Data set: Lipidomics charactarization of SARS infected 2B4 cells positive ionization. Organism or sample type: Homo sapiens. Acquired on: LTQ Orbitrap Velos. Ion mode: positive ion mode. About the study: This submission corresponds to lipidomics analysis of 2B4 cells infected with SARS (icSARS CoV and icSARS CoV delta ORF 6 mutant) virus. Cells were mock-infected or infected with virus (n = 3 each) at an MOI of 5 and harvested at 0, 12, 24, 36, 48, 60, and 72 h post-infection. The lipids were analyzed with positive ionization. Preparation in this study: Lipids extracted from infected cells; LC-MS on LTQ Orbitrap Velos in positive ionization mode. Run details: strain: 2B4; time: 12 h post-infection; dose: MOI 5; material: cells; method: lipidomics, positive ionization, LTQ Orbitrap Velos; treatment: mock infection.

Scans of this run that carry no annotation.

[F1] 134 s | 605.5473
151.161 17
265.206 49
267.295 26
507.477 41
561.469 18
587.250 100
588.247 88
589.132 19
596.387 22
597.612 19

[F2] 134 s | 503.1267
108.044 100
121.028 13
149.045 7
345.978 4
395.063 10
409.106 8
411.061 19
485.126 8
486.108 12
487.091 7

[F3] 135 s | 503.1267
281.098 27
281.987 28
416.055 30
460.276 21
469.231 32
485.481 26
486.254 100
487.157 83
492.595 21
495.997 47

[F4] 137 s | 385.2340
282.296 8
311.123 6
325.188 6
349.212 7
357.284 7
366.277 5
367.194 100
368.103 25
369.130 6
375.935 6

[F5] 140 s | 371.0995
91.057 16
149.044 3
266.998 5
268.977 6
281.051 3
285.008 100
299.060 5
355.068 39

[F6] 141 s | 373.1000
91.057 22
93.054 5
268.993 5
270.976 5
283.047 5
285.008 22
286.009 17
287.006 100
301.057 7
357.067 9

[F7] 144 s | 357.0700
91.057 18
93.054 4
108.044 4
268.995 3
270.974 7
285.009 27
286.009 22
287.006 100
341.035 3
357.066 93

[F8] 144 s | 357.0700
134.987 11
207.000 8
245.216 5
267.032 22
267.972 15
268.967 100
286.963 12
339.154 19
340.132 7
341.013 9

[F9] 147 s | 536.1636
149.044 44
167.055 15
221.084 10
223.063 8
281.050 60
299.061 100
341.016 7
344.975 24
359.027 15
415.035 33

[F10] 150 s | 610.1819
91.057 14
149.044 31
221.083 41
239.094 26
281.050 24
285.008 100
299.060 35
344.975 14
355.068 74
400.983 17

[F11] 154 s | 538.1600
149.044 61
281.050 51
283.047 50
299.060 71
300.061 39
301.058 100
346.972 29
417.032 51
521.916 35
522.914 24

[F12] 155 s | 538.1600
280.968 7
281.990 6
283.063 10
494.282 3
505.090 38
519.273 4
520.152 17
521.123 100
521.804 7
522.958 2

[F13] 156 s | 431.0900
208.856 2
311.306 2
318.857 13
320.877 26
340.965 3
342.001 3
342.969 17
413.047 100
414.079 3

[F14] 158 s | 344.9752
120.047 13
181.995 12
269.978 17
286.005 17
313.218 19
317.094 26
326.070 13
327.070 100
327.233 22
344.972 59

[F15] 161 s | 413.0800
255.167 15
269.289 14
273.230 13
301.139 60
313.316 23
369.201 17
394.238 17
395.206 100
396.054 86
403.665 15

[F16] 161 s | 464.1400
123.055 100
158.899 13
216.148 10
221.151 12
279.834 13
306.820 12
386.033 12
393.698 12
404.937 74
412.383 13

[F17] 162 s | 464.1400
404.093 4
420.085 10
429.137 4
430.900 4
445.256 6
446.134 69
447.203 100
448.718 4
452.263 4
455.410 10

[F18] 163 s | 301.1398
135.883 2
165.829 2
183.187 2
211.907 2
226.042 4
227.036 3
240.231 15
245.078 7
283.133 2
301.140 100

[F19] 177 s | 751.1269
566.594 9
652.379 6
653.533 18
692.728 7
716.141 97
723.214 5
732.492 11
733.569 40
734.261 100
736.927 7

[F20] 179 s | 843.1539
411.059 73
412.043 100
808.116 37

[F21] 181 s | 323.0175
98.984 1
175.002 1
223.038 1
250.050 1
251.033 6
279.028 1
295.023 8
304.023 26
305.026 8
323.018 100

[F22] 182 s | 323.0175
210.916 13
263.130 11
267.149 9
281.163 15
287.112 10
288.013 32
304.119 16
305.142 100
306.016 43
314.018 10

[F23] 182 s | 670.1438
184.073 6
186.979 4
188.949 4
197.092 4
232.033 5
238.049 38
344.972 7
412.043 100
536.246 4
654.900 15

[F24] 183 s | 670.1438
593.316 3
626.400 3
628.002 3
634.944 6
648.081 2
649.099 2
651.518 5
652.561 33
653.164 100
655.341 2

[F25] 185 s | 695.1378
550.860 10
597.455 17
630.660 10
635.185 11
651.292 15
666.061 14
677.237 87
678.128 100
678.990 12
686.456 22

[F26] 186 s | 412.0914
349.902 7
352.260 8
369.893 16
384.252 9
390.377 17
393.180 21
394.240 67
395.119 100
403.074 16
404.182 10

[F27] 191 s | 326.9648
95.085 1
98.984 32
174.992 8
233.036 1
285.007 1
297.009 1
308.061 2
309.065 1
311.937 2
326.962 100

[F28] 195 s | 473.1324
221.076 8
413.088 100
429.131 13
431.057 93
437.198 13
445.127 9
454.282 18
455.247 60
456.201 30
464.008 21

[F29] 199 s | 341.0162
267.257 9
277.020 6
285.263 11
305.311 12
313.260 6
322.320 26
323.090 100
324.150 13
325.006 21
325.951 32

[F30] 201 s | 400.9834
255.215 10
283.303 12
299.140 16
300.162 44
301.105 13
365.363 15
382.221 27
383.203 100
384.195 16
386.057 56

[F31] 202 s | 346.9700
108.044 100
109.047 8
239.081 7
254.044 6
269.977 11
271.956 5
311.040 11
312.026 3
329.050 46
346.967 4

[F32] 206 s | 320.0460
257.257 2
284.913 19
302.008 28
303.004 100

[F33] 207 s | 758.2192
184.070 9
267.002 6
280.952 84
299.141 8
340.986 14
355.099 11
415.041 8
429.096 56
503.042 100
740.712 24

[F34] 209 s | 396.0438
336.243 10
343.064 10
350.343 10
351.199 25
354.218 15
361.019 57
368.220 11
378.186 100
379.121 66
386.658 20

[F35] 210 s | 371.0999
91.057 15
149.044 3
266.999 5
268.977 7
281.051 3
285.008 100
299.061 5
339.039 2
355.068 41

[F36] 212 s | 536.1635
149.044 53
167.055 18
221.083 11
223.063 8
225.042 7
281.050 63
299.061 100
344.975 36
359.027 13
415.035 13

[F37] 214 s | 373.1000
91.057 18
93.053 4
187.095 5
270.974 8
283.046 4
285.008 22
286.009 18
287.005 100
301.057 7
357.066 47

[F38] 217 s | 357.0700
91.057 18
93.054 3
268.996 5
270.974 9
285.009 29
286.009 20
287.006 100
341.034 3
357.066 93

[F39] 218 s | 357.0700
135.053 6
206.976 4
245.175 5
266.953 20
267.956 16
268.967 100
286.973 12
339.178 14
340.154 3
341.047 11

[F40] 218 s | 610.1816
149.044 13
221.084 25
239.094 15
281.050 13
285.009 35
299.061 20
355.069 100
400.983 11
415.035 7
418.994 8

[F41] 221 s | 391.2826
71.090 13
113.077 40
148.959 73
166.974 18
261.033 33
275.180 3
279.081 100
373.108 10
374.075 5

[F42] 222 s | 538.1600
149.044 73
167.055 25
281.050 55
282.050 25
283.047 60
299.061 90
300.061 42
301.058 100
346.973 34
417.033 69

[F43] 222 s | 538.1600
280.995 8
281.996 5
283.000 10
505.085 39
520.237 9
521.123 100

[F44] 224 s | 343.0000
91.057 54
93.053 10
128.953 24
240.232 16
313.003 23
325.096 15
325.217 31
325.986 100
326.952 20
326.986 93

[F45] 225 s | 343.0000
240.277 25
243.037 21
282.979 5
307.114 4
313.018 10
324.170 11
325.131 49
326.027 9
326.937 100
327.894 9

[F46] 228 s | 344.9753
245.215 2
285.226 2
301.159 5
309.123 5
310.191 4
313.137 4
326.167 12
327.067 100
328.086 8
328.938 19

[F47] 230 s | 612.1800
149.044 43
221.084 52
239.094 25
285.008 100
286.009 37
287.006 75
299.061 36
301.058 26
355.068 46
357.066 73

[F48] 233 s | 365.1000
185.079 28
203.020 38
229.149 8
319.234 11
329.088 44
335.265 13
347.080 100
348.056 17
356.021 7
356.828 8

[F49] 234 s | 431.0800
158.911 9
208.867 8
210.879 4
318.879 50
320.866 100
341.005 6
341.988 7
342.973 41
413.098 8
414.231 9

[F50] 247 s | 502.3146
108.912 46
121.028 67
269.727 35
311.759 40
331.740 37
352.852 38
409.107 70
449.495 36
485.124 100
486.938 41

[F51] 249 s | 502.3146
281.108 32
415.057 21
458.282 9
459.201 21
466.222 15
484.241 100
485.353 60
492.968 26
493.998 42
495.963 17

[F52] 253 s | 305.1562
123.138 6
151.138 4
211.119 4
219.230 5
247.070 9
249.141 5
269.153 5
277.169 4
287.196 100
288.156 11

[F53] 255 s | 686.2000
341.034 16
343.022 12
355.146 12
357.073 16
429.056 56
430.061 41
431.065 100
644.323 6
668.547 12
669.513 11

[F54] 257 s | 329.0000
133.066 4
174.961 11
176.940 10
229.182 3
250.957 43
252.951 100
293.269 3
310.100 7
311.175 38
312.174 29

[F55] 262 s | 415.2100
119.014 100
126.979 5
132.979 8
277.099 6
280.140 9
295.054 32
326.973 7
397.200 22
398.175 9
406.362 9

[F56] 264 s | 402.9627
283.237 22
343.281 6
359.255 8
367.281 7
373.209 12
384.229 17
385.175 100
386.215 51
387.042 8
387.951 35

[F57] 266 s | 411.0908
274.931 61
367.231 16
369.065 47
375.270 15
381.279 17
392.350 19
393.203 100
394.225 60
402.036 18
402.747 18

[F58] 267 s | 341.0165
133.003 15
163.108 7
177.018 16
235.114 18
276.856 14
322.212 22
323.111 100
324.093 19
324.950 16
325.955 21

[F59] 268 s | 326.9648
98.984 31
133.085 62
134.089 3
174.992 10
177.111 10
233.036 3
285.010 3
308.061 4
310.154 5
326.961 100

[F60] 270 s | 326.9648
89.052 20
132.990 60
174.945 9
177.068 36
221.107 28
239.164 13
250.958 100
283.246 11
309.154 49
310.146 10
